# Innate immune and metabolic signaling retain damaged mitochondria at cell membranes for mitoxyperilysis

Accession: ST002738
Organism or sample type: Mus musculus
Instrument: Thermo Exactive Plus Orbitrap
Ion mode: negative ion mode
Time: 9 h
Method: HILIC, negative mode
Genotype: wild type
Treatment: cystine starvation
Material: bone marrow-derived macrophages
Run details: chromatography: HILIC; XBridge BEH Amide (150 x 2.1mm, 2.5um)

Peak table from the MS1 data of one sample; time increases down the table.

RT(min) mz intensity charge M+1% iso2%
1.27 116.9285 4.9e6 - - -
1.27 158.9391 4.5e6 - - -
1.27 146.9660 2.0e6 - - -
1.27 114.9362 1.9e6 1 2 49
1.31 61.9878 3.5e7 1 0 1
1.31 135.9710 1.4e6 1 1 3
2.11 298.9428 1.2e7 1 4 4
2.24 187.0070 1.2e7 1 7 4
2.24 172.9913 2.5e6 1 5 3
2.24 293.1789 2.3e6 1 13 4
2.28 265.1476 6.9e6 1 12 4
2.28 168.9894 3.5e6 1 2 -
2.32 465.3041 2.4e6 1 29 4
2.36 273.1268 1.4e6 2 23 -
2.41 200.9994 1.8e6 1 4 34
2.41 126.9050 1.5e6 - - -
2.45 165.0227 8.0e6 1 5 4
2.53 339.1999 1.7e6 1 20 4
2.57 325.1842 4.6e6 1 19 4
2.62 311.1685 5.2e6 1 18 4
2.66 82.9539 5.7e6 - - -
2.66 297.1528 2.4e6 1 16 3
2.66 84.9509 1.9e6 - - -
2.70 112.9856 4.7e6 1 2 -
3.12 307.0974 8.6e7 1 21 2
3.20 110.9757 9.7e6 1 1 4
3.41 250.1445 8.9e6 1 15 -
3.78 233.1544 2.9e6 1 14 -
3.82 205.1596 4.3e6 1 14 -
3.86 211.1338 1.3e6 1 9 -
3.99 239.0594 1.7e6 1 4 7
4.35 61.9878 8.9e7 1 0 1
4.40 165.0556 7.6e6 1 9 -
4.40 207.0120 2.8e6 1 9 3
4.44 188.0386 2.0e6 1 6 3
4.48 171.0121 2.5e6 1 6 3
4.48 165.0410 2.4e6 1 3 33
4.69 283.2640 1.1e7 1 20 1
4.86 255.2327 2.0e7 1 17 1
5.02 114.0196 1.7e6 - - -
5.19 80.9165 2.7e8 - - -
5.19 78.9186 2.6e8 - - -
5.19 129.0557 1.9e8 - - -
5.19 157.1234 5.1e7 1 8 -
5.19 171.1391 2.0e7 1 9 -
5.19 277.1443 1.6e7 - - -
5.19 143.1077 1.2e7 1 7 -
5.19 115.0764 9.7e6 - - -
5.19 253.1443 6.3e6 - - -
5.19 209.1545 4.8e6 - - -
5.19 180.0336 2.8e6 - - -
5.23 149.0608 8.6e7 - - -
5.23 121.0295 8.2e7 1 6 -
5.23 510.2913 6.5e7 - - -
5.23 165.0557 5.7e7 1 8 -
5.23 248.0799 2.2e7 - - -
5.23 94.9807 1.9e7 - - -
5.23 115.0401 1.5e7 - - -
5.23 258.1530 9.0e6 1 10 -
5.23 773.5373 8.8e6 1 43 -
5.23 244.1375 6.1e6 - - -
5.23 143.0714 5.4e6 - - -
5.23 145.0870 5.2e6 - - -
5.23 508.2758 5.1e6 - - -
5.23 73.0291 5.0e6 - - -
5.23 159.1027 4.1e6 - - -
5.23 171.1027 4.1e6 - - -
5.23 482.2600 4.0e6 - - -
5.23 286.1844 3.8e6 1 17 -
5.23 157.0870 3.8e6 - - -
5.23 173.1183 3.7e6 - - -
5.23 271.2276 3.4e6 - - -
5.23 272.1687 3.2e6 - - -
5.23 201.1132 3.1e6 - - -
5.23 288.1273 3.0e6 - - -
5.23 484.2759 2.6e6 - - -
5.23 301.1655 2.6e6 - - -
5.23 370.2786 2.5e6 - - -
5.23 300.2002 2.5e6 - - -
5.23 512.3069 2.5e6 - - -
5.23 187.0975 2.3e6 - - -
5.23 463.2648 2.2e6 2 76 -
5.23 216.9812 2.2e6 - - -
5.23 159.0662 1.9e6 - - -
5.23 163.0401 1.9e6 - - -
5.23 328.2315 1.8e6 - - -
5.23 103.0401 1.8e6 - - -
5.23 299.2590 1.8e6 - - -
5.23 342.2472 1.7e6 - - -
5.23 185.0819 1.7e6 - - -
5.23 101.0607 1.7e6 - - -
5.23 267.0905 1.5e6 - - -
5.23 187.1339 1.5e6 - - -
5.23 135.0451 1.4e6 - - -
5.23 356.2628 1.4e6 - - -
5.23 179.0713 1.4e6 - - -
5.23 297.2433 1.3e6 - - -
5.23 169.0869 1.3e6 - - -
5.23 157.0507 1.2e6 - - -
5.23 269.1389 1.2e6 - - -
5.26 885.5532 9.8e7 1 48 19
5.26 883.5380 4.0e7 1 51 -
5.26 297.1343 1.8e7 - - -
5.26 857.5229 1.7e7 1 46 -
5.26 131.0714 1.5e7 - - -
5.26 255.2328 1.3e7 1 14 1
5.26 116.9286 1.3e7 - - -
5.26 357.1555 7.6e6 - - -
5.26 137.0244 3.2e6 1 5 -
5.26 333.1108 2.6e6 - - -
5.26 871.5389 2.5e6 1 48 -
5.26 881.5225 2.4e6 1 60 -
5.26 87.0086 2.3e6 - - -
5.26 85.0293 1.5e6 - - -
5.26 99.0088 1.5e6 - - -
5.26 873.5550 1.4e6 1 50 -
5.26 251.0923 1.3e6 - - -
5.30 861.5541 1.7e7 1 49 13
5.30 859.5390 7.2e6 1 52 -
5.30 283.2641 4.1e6 1 19 -
5.30 833.5211 3.7e6 1 57 -
5.30 835.5368 3.0e6 1 50 -
5.30 788.5481 2.4e6 1 43 -
5.30 760.5175 1.8e6 1 41 13
5.30 786.5323 1.7e6 1 47 -
5.34 307.0975 1.5e6 1 18 -
5.38 117.9287 1.2e6 - - -
5.42 121.0408 1.8e6 1 4 -
5.47 141.0170 5.2e6 1 3 -
5.71 115.0401 2.6e6 1 4 1
5.88 80.9165 1.5e7 - - -
5.88 78.9186 1.5e7 - - -
6.21 61.9878 4.0e7 1 0 1
7.17 80.9165 8.4e7 - - -
7.17 78.9186 8.2e7 - - -
7.91 80.9165 9.6e7 - - -
7.91 78.9186 9.4e7 - - -
8.08 129.0557 8.2e7 1 7 -
8.08 293.1757 1.4e6 1 16 -
8.12 122.9758 5.6e6 1 1 4
8.12 169.0871 3.8e6 1 7 -
8.12 171.1027 2.0e6 - - -
8.12 87.0450 1.3e6 - - -
8.16 121.0296 9.1e6 1 5 -
8.16 258.1531 1.5e6 1 10 -
8.16 89.0243 1.4e6 - - -
8.20 115.0401 4.5e7 1 6 -
8.28 117.0557 5.8e6 1 5 1
8.32 80.9166 4.8e6 - - -
8.32 78.9186 4.6e6 - - -
8.32 94.9808 1.4e6 - - -
8.57 197.8081 3.5e6 - - -
8.57 195.8111 2.7e6 - - -
8.57 199.8051 1.6e6 - - -
8.61 332.0591 4.6e6 1 10 37
8.73 92.9280 1.2e7 - - -
8.73 94.9250 7.7e6 - - -
8.73 96.9221 1.4e6 - - -
8.77 333.1112 2.2e6 1 15 29
8.85 192.0667 9.4e6 1 11 -
8.90 309.0914 1.5e6 1 11 -
8.90 158.0823 1.3e6 1 4 -
8.94 115.0401 1.2e7 1 5 -
8.94 116.9286 1.0e7 - - -
8.94 178.0510 9.5e6 1 9 -
8.94 131.0714 1.7e6 1 4 -
8.94 117.0558 1.6e6 - - -
8.94 117.9287 1.3e6 1 6 -
8.98 166.0510 9.8e6 1 7 -
8.98 141.0170 4.2e6 1 2 -
8.98 129.0194 2.6e6 1 4 -
8.98 85.0293 2.1e6 1 3 -
8.98 111.0201 1.9e6 1 3 -
8.98 73.0291 1.6e6 - - -
8.98 138.0561 1.4e6 1 5 -
8.98 121.0296 1.3e6 1 4 -
8.98 165.0558 1.2e6 - - -
9.02 94.9808 2.1e6 - - -
9.06 197.8080 3.7e6 - - -
9.06 195.8110 3.0e6 - - -
9.06 199.8050 1.7e6 - - -
9.14 192.0490 1.8e7 1 11 4
9.14 333.0915 1.3e7 1 18 4
9.14 289.1015 3.1e6 1 13 4
9.22 369.0682 1.6e6 1 15 29
9.34 150.8867 1.3e6 - - -
9.42 152.8838 1.3e6 - - -
9.47 268.8008 1.5e6 - - -
9.51 92.9279 1.5e7 - - -
9.51 94.9250 1.0e7 - - -
9.51 555.2735 2.4e6 1 28 3
9.51 96.9221 1.7e6 - - -
9.59 279.0808 9.3e6 1 13 3
9.59 303.1384 6.9e6 1 13 3
9.59 197.8080 3.2e6 - - -
9.59 195.8110 2.6e6 1 2 -
9.59 339.1151 2.1e6 1 11 32
9.59 199.8050 1.4e6 - - -
9.63 115.0401 2.8e7 1 6 -
9.63 509.2881 1.0e7 1 25 3
9.63 128.0176 3.6e6 - - -
9.63 172.0075 1.2e6 1 5 -
9.67 117.0558 7.3e6 1 4 -
9.67 337.1228 4.4e6 1 16 -
9.67 126.0020 1.4e6 1 4 -
9.79 332.0590 2.2e6 1 10 32
9.87 190.0544 1.6e7 1 8 4
9.87 243.1349 4.3e6 1 9 1
9.91 134.8947 4.8e6 - - -
9.91 277.0596 4.0e6 1 8 29
9.95 136.8918 1.5e6 - - -
10.12 321.0949 8.2e6 1 12 8
10.12 150.0561 2.4e6 1 6 -
10.12 357.0715 1.6e6 1 12 36
10.16 424.1548 2.2e6 1 18 2
10.20 168.0667 9.5e6 1 8 -
10.32 737.5392 1.2e7 1 45 31
10.32 761.5851 3.0e6 1 42 11
10.40 261.0913 2.4e6 1 8 4
10.40 103.0401 2.1e6 1 2 -
10.49 134.8653 1.7e6 - - -
10.69 192.0667 2.8e6 1 8 -
10.73 883.5381 4.7e6 1 51 -
10.73 464.3145 3.1e6 1 22 3
10.77 885.5534 1.6e7 1 50 25
10.77 462.2989 4.2e6 1 25 -
10.82 737.5390 5.4e6 1 44 27
10.82 857.5229 2.4e6 1 50 -
10.86 786.5324 2.2e6 1 44 -
10.90 436.2834 9.2e6 1 21 3
10.90 558.3338 8.1e6 1 28 31
10.90 861.5541 6.1e6 1 51 17
10.90 788.5480 5.6e6 1 44 11
10.90 760.5171 4.2e6 1 44 9
10.90 60.0167 1.7e6 - - -
10.90 859.5390 1.4e6 1 49 -
10.90 582.3780 1.3e6 1 32 -
10.94 556.3181 3.5e6 1 27 27
10.94 833.5211 1.3e6 - - -
10.98 835.5366 1.8e6 1 46 -
11.02 530.3013 1.1e7 1 26 32
11.02 178.0510 6.7e6 1 8 -
11.02 554.3469 1.6e6 1 27 -
11.06 480.3093 7.2e6 1 25 3
11.10 181.0507 5.3e6 1 9 1
11.10 243.1349 3.5e6 1 11 -
11.10 478.2937 1.6e6 1 21 -
11.14 516.3221 1.8e6 1 23 33
11.23 452.2782 2.1e6 1 22 -
11.23 558.3339 1.8e6 1 24 28
11.23 462.2989 1.8e6 1 23 -
11.31 436.2834 3.0e6 1 23 -
11.31 621.3062 2.0e6 1 28 4
11.39 190.0544 1.6e7 1 8 4
11.39 619.2906 5.4e6 1 32 -
11.39 530.3012 3.3e6 1 24 28
11.43 597.3048 3.3e6 1 26 4
11.43 480.3093 2.4e6 1 25 -
11.51 524.2987 1.3e6 1 22 3
11.68 599.3203 1.4e7 1 30 5
11.72 597.3046 3.9e6 1 29 -
11.72 261.0912 2.9e6 1 9 4
11.76 173.0049 1.8e6 - - -
11.76 311.1400 1.7e6 1 15 -
11.76 585.3411 1.4e6 1 28 5
11.96 135.0313 1.0e8 1 6 -
11.96 171.0080 6.2e6 - - -
11.96 424.1545 2.0e6 1 20 4
12.00 279.0388 1.4e8 1 10 33
12.00 243.0621 2.8e7 1 8 1
12.00 111.0200 2.1e6 1 5 -
12.15 277.1556 5.3e6 1 16 2
12.19 117.0194 4.0e6 1 4 -
12.19 261.0912 3.8e6 1 10 4
12.23 302.0660 4.5e8 1 11 33
12.23 134.0473 2.5e7 1 4 -
12.23 326.1105 1.2e7 1 12 -
12.23 266.0893 7.9e6 1 8 -
12.23 303.0642 6.5e6 - - -
12.23 305.0603 1.6e6 - - -
12.27 364.1069 1.3e6 1 15 -
12.39 251.0784 1.9e6 1 10 -
12.44 89.0243 2.2e7 1 3 -
12.52 524.2987 1.3e6 1 22 5
12.52 621.3062 1.3e6 1 28 6
12.60 151.0262 4.0e7 1 6 -
12.60 619.2904 3.7e6 1 30 -
12.72 218.1033 4.9e7 1 10 1
12.72 157.0367 1.9e7 1 4 -
12.72 254.0799 2.3e6 1 7 28
12.76 599.3203 8.6e6 1 30 5
12.84 597.3048 3.0e6 1 27 -
12.84 196.0728 1.6e6 1 6 -
13.01 277.1556 1.3e6 1 14 -
13.17 135.0309 3.5e6 1 7 -
13.21 243.1712 5.8e6 1 10 -
13.21 269.0773 2.6e6 - - -
13.25 306.0503 2.3e6 - - -
13.53 298.0698 1.5e6 1 10 37
13.57 267.0731 3.6e8 1 11 -
13.57 303.0500 7.2e7 1 11 33
13.57 268.0713 3.3e6 1 9 10
13.65 164.8362 1.9e6 - - -
13.65 694.8798 1.5e6 2 74 -
13.69 132.8679 4.6e6 - - -
13.73 174.0458 1.5e7 1 5 66
13.73 327.1350 6.6e6 1 18 1
13.73 164.8389 4.3e6 - - -
13.73 178.0399 1.7e6 1 4 -
13.85 136.8629 1.7e6 - - -
13.93 166.8355 2.5e6 - - -
14.06 293.1505 3.2e6 1 14 1
14.14 166.8354 9.9e6 1 1 -
14.18 796.9123 2.9e6 2 82 -
14.22 229.1556 1.0e7 1 10 -
14.22 203.0826 4.8e6 1 9 -
14.26 164.0717 2.8e7 1 10 -
14.26 94.9250 3.2e6 - - -
14.26 147.0452 1.6e6 1 6 -
14.30 134.8654 6.8e6 - - -
14.30 128.8922 4.5e6 1 10 109
14.30 146.8668 3.7e6 - - -
14.30 144.8698 3.3e6 - - -
14.30 132.8864 1.9e6 1 7 9
14.30 165.8372 1.5e6 - - -
14.30 190.0543 1.2e6 1 8 4
14.38 830.9611 1.5e6 2 91 -
14.42 130.0874 1.4e7 1 6 -
14.42 256.0592 4.7e6 1 7 28
14.46 164.8379 5.0e7 - - -
14.46 166.8354 1.8e7 - - -
14.46 775.9072 7.3e6 2 80 -
14.46 168.8322 4.4e6 - - -
14.46 263.0969 1.4e6 1 11 -
14.50 278.0547 8.8e6 1 8 31
14.50 817.9528 1.4e6 2 91 -
14.65 108.9019 1.3e8 - - -
14.65 110.8991 9.7e7 - - -
14.65 112.8963 2.1e7 - - -
14.65 332.6967 1.5e7 - - -
14.65 258.7639 1.3e7 - - -
14.65 334.6939 1.2e7 - - -
14.65 184.8316 9.1e6 - - -
14.65 256.7669 8.5e6 - - -
14.65 182.8345 8.3e6 - - -
14.65 260.7611 7.5e6 - - -
14.65 330.6995 7.3e6 - - -
14.65 336.6911 4.7e6 - - -
14.65 482.5586 3.8e6 - - -
14.65 408.6265 3.7e6 - - -
14.65 406.6292 3.6e6 - - -
14.65 480.5615 3.1e6 - - -
14.65 556.4921 2.7e6 - - -
14.65 186.8287 2.7e6 - - -
14.65 484.5559 2.5e6 - - -
14.65 558.4894 2.2e6 - - -
14.65 410.6236 2.0e6 - - -
14.65 262.7583 1.9e6 - - -
14.65 554.4948 1.9e6 - - -
14.65 404.6320 1.5e6 - - -
14.65 630.4256 1.4e6 - - -
14.65 632.4228 1.3e6 - - -
14.81 162.8397 1.6e8 - - -
14.81 160.8422 1.4e8 - - -
14.81 164.8373 8.4e7 - - -
14.81 166.8353 2.4e7 - - -
14.81 161.8424 1.4e7 - - -
14.81 159.8453 1.2e7 - - -
14.81 158.8469 8.7e6 - - -
14.81 163.8395 7.5e6 - - -
14.81 132.8679 6.9e6 - - -
14.81 168.8321 6.4e6 - - -
14.81 256.0592 6.1e6 1 6 29
14.81 130.0874 4.8e6 - - -
14.81 136.8631 1.8e6 - - -
14.81 775.9072 1.8e6 2 84 -
14.81 165.8368 1.3e6 - - -
14.85 282.0842 6.1e6 1 10 -
14.85 318.0610 4.0e6 1 8 29
14.85 166.0178 1.5e6 - - -
14.85 61.9878 1.4e6 - - -
14.85 75.0084 1.3e6 - - -
14.93 444.6736 6.4e6 - - -
14.93 442.6765 6.2e6 - - -
14.93 446.6706 4.4e6 - - -
14.93 678.5080 3.3e6 1 28 58
14.93 590.5687 1.9e6 1 62 46
14.93 448.6676 1.7e6 - - -
14.93 589.5705 1.3e6 - - -
14.96 502.6319 9.4e6 1 5 77
14.96 562.5885 7.0e6 - - -
14.96 500.6348 6.9e6 1 7 -
14.96 384.7181 6.2e6 - - -
14.96 386.7151 5.5e6 - - -
14.96 618.5511 3.7e6 1 43 104
14.96 794.4256 3.3e6 1 19 94
14.96 506.6259 3.0e6 - - -
14.96 792.4287 2.5e6 1 15 -
14.96 676.5108 2.4e6 1 40 -
14.96 498.6378 2.4e6 - - -
